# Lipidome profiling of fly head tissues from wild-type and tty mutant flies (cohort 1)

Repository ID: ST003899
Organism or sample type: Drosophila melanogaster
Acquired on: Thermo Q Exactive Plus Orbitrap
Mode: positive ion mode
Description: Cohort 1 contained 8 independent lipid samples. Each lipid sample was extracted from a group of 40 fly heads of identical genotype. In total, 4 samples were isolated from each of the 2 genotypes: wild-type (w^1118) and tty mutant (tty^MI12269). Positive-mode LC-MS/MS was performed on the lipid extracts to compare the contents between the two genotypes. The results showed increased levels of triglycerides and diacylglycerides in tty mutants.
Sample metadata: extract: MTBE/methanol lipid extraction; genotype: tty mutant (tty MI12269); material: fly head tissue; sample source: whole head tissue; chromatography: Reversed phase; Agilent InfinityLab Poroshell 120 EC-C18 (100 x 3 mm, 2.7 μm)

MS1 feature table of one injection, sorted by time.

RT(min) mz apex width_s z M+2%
14.08 478.389 1.5e5 4 - -
14.08 576.553 8.3e4 6 - -
14.08 606.526 8.3e4 3 - -
14.08 739.509 8.0e4 4 - -
14.08 721.508 7.2e4 6 - -
14.08 393.409 6.5e4 6 - -
14.08 601.483 6.0e4 4 - -
14.08 817.680 6.7e5 15 - -
14.08 589.542 3.6e5 3 - -
14.08 670.505 3.3e5 8 - -
14.08 626.233 3.0e5 10 - -
14.08 605.536 2.9e5 2 1 -
14.08 598.531 2.3e5 9 - -
14.08 589.521 1.4e5 11 - -
14.08 666.464 1.3e5 10 - -
14.08 554.487 1.1e5 7 - -
14.08 731.197 8.3e4 10 - -
14.08 525.479 8.1e4 6 - -
14.09 776.618 6.5e5 12 1 -
14.09 541.483 3.2e5 11 1 -
14.09 589.532 2.6e5 5 - -
14.10 592.567 4.3e5 11 - -
14.10 847.690 3.0e5 10 - -
14.10 653.656 2.9e5 11 - -
14.10 622.504 1.7e5 11 - -
14.11 573.492 5.0e5 9 - -
14.11 667.671 3.4e5 12 - -
14.11 580.494 1.3e5 5 - -
14.11 627.234 1.2e5 12 - -
14.12 734.587 6.4e5 11 - -
14.12 818.683 4.9e5 12 - -
14.12 605.551 4.4e5 12 1 -
14.12 743.577 2.3e5 13 - -
14.12 465.467 1.3e5 5 - -
14.12 775.632 1.0e5 10 - -
14.13 833.674 1.9e5 12 - -
14.14 590.531 1.7e5 8 - -
14.14 768.532 1.1e5 13 - -
14.14 510.525 1.0e5 3 - -
14.15 560.540 2.9e5 8 - -
14.15 591.563 1.3e5 11 - -
14.15 496.473 1.0e5 9 - -
14.15 605.515 9.6e4 4 - -
14.15 561.519 7.6e4 5 - -
14.15 768.552 5.3e5 17 1 -
14.15 691.565 2.7e5 4 - -
14.15 617.514 1.4e5 12 - -
14.15 729.947 1.4e5 11 1 -
14.15 817.641 1.2e5 9 - -
14.15 563.465 1.2e5 13 - -
14.15 731.211 1.0e5 11 - -
14.15 591.947 9.9e4 8 - -
14.15 365.378 7.9e4 6 - -
14.16 569.505 1.9e5 3 - -
14.16 709.515 1.7e5 11 - -
14.16 803.664 9.3e4 11 - -
14.16 603.519 9.0e4 5 - -
14.16 327.253 8.2e4 7 - -
14.16 539.523 7.3e4 9 - -
14.17 819.685 1.4e5 8 - -
14.17 606.458 1.0e5 10 - -
14.17 542.478 1.0e5 4 - -
14.17 778.623 9.5e4 8 - -
14.17 529.465 8.1e4 7 - -
14.17 613.480 8.0e4 4 - -
14.17 658.504 7.6e4 6 - -
14.17 563.916 7.3e4 4 - -
14.18 802.632 3.9e5 9 - -
14.18 1155.024 1.7e5 7 - -
14.18 654.659 1.6e5 10 - -
14.18 590.547 1.4e5 9 - -
14.18 608.468 1.2e5 6 - -
14.18 669.622 1.2e5 17 - -
14.18 640.499 1.0e5 7 - -
14.18 551.632 6.8e4 11 - -
14.19 588.534 1.8e5 4 - -
14.19 668.675 1.6e5 15 - -
14.19 697.523 1.5e5 8 - -
14.19 542.487 9.4e4 3 - -
14.19 561.544 8.2e4 11 - -
14.19 479.483 7.1e4 6 - -
14.19 326.277 6.8e4 5 - -
14.20 721.613 2.5e5 11 - -
14.20 561.488 1.4e5 23 - -
14.20 590.548 1.3e5 6 - -
14.20 524.467 9.8e4 6 - -
14.20 353.269 7.3e4 6 - -
14.20 493.498 6.3e4 10 - -
14.21 1155.972 1.9e5 9 1 -
14.21 432.332 1.3e5 62 - -
14.21 707.543 7.5e4 7 - -
14.21 764.519 7.5e4 5 - -
14.21 582.546 6.7e4 3 - -
14.21 668.619 2.6e5 15 - -
14.21 696.520 2.2e5 11 - -
14.21 642.593 2.0e5 10 1 -
14.21 593.570 1.8e5 5 - -
14.21 803.635 1.7e5 10 - -
14.21 639.497 1.2e5 13 - -
14.21 341.296 6.1e4 6 - -
14.22 547.336 4.1e5 11 1 -
14.22 429.258 1.5e5 6 - -
14.22 579.499 1.3e5 12 - -
14.22 574.532 1.1e5 10 - -
14.22 668.583 9.5e4 14 - -
14.22 368.264 7.4e4 8 - -
14.22 496.509 6.9e4 3 - -
14.22 609.470 6.4e4 3 - -
14.23 654.603 4.7e5 10 - -
14.23 754.562 2.7e5 11 - -
14.23 537.488 2.6e5 9 - -
14.23 605.455 2.3e5 7 - -
14.23 845.674 1.3e5 7 - -
14.23 902.720 1.1e5 5 - -
14.23 666.604 1.0e5 12 - -
14.23 995.727 8.4e4 6 - -
14.23 591.441 5.8e4 4 - -
14.24 748.620 3.8e5 12 - -
14.24 590.540 2.6e5 5 - -
14.24 816.639 2.2e5 12 - -
14.24 1181.987 1.6e5 9 1 -
14.24 440.483 1.4e5 8 - -
14.24 964.781 1.2e5 15 - -
14.24 648.520 9.7e4 11 - -
14.24 711.596 7.2e4 7 - -
14.24 618.516 6.9e4 5 - -
14.25 377.320 3.7e5 10 - -
14.25 643.413 3.0e5 11 1 -
14.25 605.536 1.5e5 7 - -
14.25 614.563 1.2e5 6 - -
14.25 986.779 1.0e5 7 - -
14.25 831.658 6.9e4 5 - -
14.25 400.254 6.8e4 3 - -
14.26 774.591 5.1e5 9 - -
14.26 754.619 2.1e5 11 1 -
14.26 631.469 2.0e5 10 - -
14.26 790.559 1.7e5 5 - -
14.26 994.724 1.3e5 13 - -
14.26 318.191 1.2e5 4 - -
14.26 815.662 7.4e4 4 - -
14.27 591.546 1.3e5 9 - -
14.27 538.492 1.2e5 10 - -
14.27 684.520 9.1e4 4 - -
14.27 573.529 5.6e5 11 - -
14.27 655.607 2.0e5 12 - -
14.27 694.635 1.9e5 6 - -
14.27 789.547 1.7e5 21 - -
14.27 640.588 1.3e5 13 - -
14.27 780.553 1.3e5 15 - -
14.27 356.280 1.1e5 64 - -
14.27 715.591 7.4e4 5 - -
14.27 577.481 6.8e4 6 - -
14.27 479.393 6.6e4 7 - -
14.27 479.482 6.4e4 4 - -
14.28 642.409 5.5e5 12 - -
14.28 613.549 5.4e5 10 - -
14.28 562.556 3.3e5 9 1 -
14.28 708.581 3.1e5 16 - -
14.28 586.506 2.6e5 11 1 -
14.28 388.342 2.2e5 59 - -
14.28 652.551 2.1e5 7 - -
14.28 749.624 1.9e5 10 - -
14.28 694.598 1.7e5 7 1 -
14.28 604.499 1.5e5 10 - -
14.28 958.747 1.3e5 19 - -
14.28 601.517 1.1e5 4 - -
14.28 328.293 1.1e5 4 - -
14.28 365.378 9.7e4 4 - -
14.28 694.562 9.3e4 5 - -
14.28 558.500 7.7e4 10 - -
14.28 616.552 7.5e4 5 - -
14.29 589.532 2.1e5 5 - -
14.29 808.582 9.9e4 4 - -
14.29 710.608 8.1e4 7 - -
14.29 693.527 7.1e4 4 - -
14.30 680.619 3.2e5 12 1 -
14.30 325.274 2.1e5 18 - -
14.30 786.528 1.5e5 32 - -
14.30 589.541 1.4e5 11 - -
14.30 857.710 1.2e5 11 - -
14.30 421.440 9.4e4 13 - -
14.30 739.508 8.4e4 4 - -
14.30 306.264 8.0e4 21 - -
14.30 557.399 6.8e4 3 - -
14.31 337.274 6.9e5 12 1 -
14.31 576.507 5.4e5 12 - -
14.31 575.560 2.8e5 9 - -
14.31 674.526 2.1e5 9 - -
14.31 668.545 1.0e5 9 - -
14.31 632.473 8.9e4 8 - -
14.31 820.663 8.4e4 4 - -
14.32 778.572 3.4e5 13 - -
14.32 444.478 2.8e5 8 - -
14.32 819.695 2.3e5 11 1 -
14.32 445.481 1.4e5 6 - -
14.32 666.687 1.4e5 9 - -
14.32 629.476 1.2e5 8 - -
14.32 448.350 1.1e5 56 - -
14.32 307.248 9.6e4 23 - -
14.32 980.768 7.6e4 6 - -
